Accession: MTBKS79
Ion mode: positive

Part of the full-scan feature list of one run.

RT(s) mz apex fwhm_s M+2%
2841 575.503 1.0e4 17 -
2842 188.020 2.5e4 17 -
2842 266.232 2.2e4 19 -
2842 1020.754 1.8e4 52 -
2842 725.475 1.0e4 29 -
2842 562.329 8.7e3 35 -
2844 1102.617 1.3e4 60 -
2844 497.111 1.0e4 24 -
2844 610.307 9.0e3 82 -
2844 1419.967 8.7e3 15 -
2846 382.029 3.5e4 37 -
2846 376.021 1.6e4 24 -
2846 562.344 1.1e4 78 -
2846 377.047 9.7e3 28 -
2848 707.449 1.5e4 28 -
2848 470.357 1.4e4 15 -
2848 710.470 9.1e3 13 -
2850 818.914 1.8e4 33 -
2850 1146.756 1.3e4 72 -
2850 712.488 1.3e4 26 -
2850 379.029 1.2e4 48 -
2850 697.481 1.1e4 29 -
2850 1137.834 1.1e4 37 -
2852 725.495 5.6e4 443 -
2852 1023.783 1.3e4 33 -
2852 640.287 8.6e3 26 -
2853 308.000 3.7e4 52 -
2853 236.182 3.1e4 18 -
2853 266.232 2.4e4 20 -
2853 117.589 1.3e4 74 -
2853 1102.636 1.2e4 15 -
2855 309.997 2.7e4 31 -
2855 630.191 9.0e3 28 -
2857 1062.509 9.0e3 19 -
2859 188.019 3.1e4 11 -
2859 376.021 2.5e4 15 -
2859 524.371 2.3e4 13 -
2859 1293.756 1.6e4 159 -
2859 189.018 1.5e4 17 -
2859 664.491 1.3e4 61 -
